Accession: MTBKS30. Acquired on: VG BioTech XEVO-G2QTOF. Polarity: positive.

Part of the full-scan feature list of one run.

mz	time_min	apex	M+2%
591.374	10.96	2.1e2	-
391.275	10.96	2.1e2	-
416.289	10.96	2.1e2	-
182.985	10.96	1.8e2	-
391.291	10.96	1.7e2	-
421.336	10.96	1.6e2	-
460.313	10.96	1.5e2	-
171.146	10.98	4.6e2	-
415.279	10.98	3.7e2	-
333.298	10.98	3.1e2	-
279.092	10.98	2.7e2	-
526.436	10.98	2.6e2	-
179.065	10.98	1.6e2	-
239.235	10.98	1.5e2	-
289.176	10.98	1.5e2	-
373.266	10.98	1.4e2	-
625.317	10.98	1.3e2	-
438.376	10.99	3.3e2	-
235.131	10.99	2.3e2	-
394.352	10.99	2.1e2	-
279.158	10.99	2.1e2	-
158.153	10.99	2.0e2	-
449.109	10.99	1.8e2	-
316.202	10.99	1.3e2	-
616.415	11.00	3.4e2	-
268.083	11.00	2.9e2	-
130.157	11.00	2.3e2	-
675.217	11.00	2.0e2	-
549.178	11.00	1.6e2	-
309.220	11.00	1.2e2	-
339.339	11.03	5.2e2	-
124.085	11.03	2.9e2	-
235.180	11.03	2.1e2	-
114.093	11.03	1.2e2	-
100.075	11.04	2.3e2	-
295.232	11.04	2.2e2	-
170.096	11.04	2.2e2	-
349.175	11.04	1.8e2	-
251.183	11.04	1.8e2	-
158.117	11.04	1.5e2	-
293.211	11.04	1.5e2	-
249.262	11.04	1.3e2	-
142.096	11.06	3.2e2	-
200.163	11.06	2.7e2	-
285.222	11.06	2.5e2	-
102.091	11.06	2.0e2	-
279.231	11.09	2.5e2	-
282.249	11.09	2.3e2	-
136.024	11.09	1.7e2	-
171.151	11.11	4.4e2	-
185.139	11.11	1.3e2	-
202.180	11.15	5.6e2	-
289.148	11.15	1.4e2	-
86.081	11.15	1.2e2	-
111.022	11.16	4.4e2	-
70.067	11.16	1.2e2	-
657.257	11.18	6.2e2	-
146.980	11.18	4.4e2	-
589.250	11.18	3.6e2	-
659.271	11.18	2.1e2	-
633.223	11.18	1.8e2	-
240.159	11.22	6.1e2	-
245.109	11.22	2.0e2	-
203.182	11.22	1.4e2	-
251.188	11.23	2.3e2	-
235.174	11.23	2.0e2	-
149.025	11.23	1.6e2	-
347.319	11.23	1.6e2	-
632.235	11.24	4.1e2	-
289.140	11.24	2.9e2	-
187.126	11.24	2.4e2	-
130.161	11.24	1.8e2	-
102.076	11.24	1.6e2	-
184.132	11.26	4.9e2	-
158.119	11.26	2.7e2	-
153.131	11.26	2.3e2	-
235.184	11.26	2.3e2	-
283.258	11.26	2.1e2	-
309.231	11.26	1.3e2	-
354.408	11.27	2.0e2	-
207.159	11.27	2.0e2	-
184.985	11.27	2.0e2	-
279.097	11.27	1.6e2	-
607.248	11.27	1.6e2	-
103.957	11.27	1.1e2	-
335.195	11.28	2.4e2	-
140.107	11.28	2.1e2	-
309.217	11.28	1.1e2	-
423.305	11.30	4.5e2	-
525.230	11.31	3.9e2	-
212.129	11.31	2.0e2	-
279.228	11.31	1.9e2	-
233.086	11.31	1.5e2	-
142.102	11.31	1.4e2	-
254.155	11.34	3.8e2	-
425.156	11.34	1.5e2	-
234.960	11.34	1.2e2	-
270.276	11.34	1.1e2	-
143.125	11.35	5.8e2	-
541.215	11.35	3.2e2	-
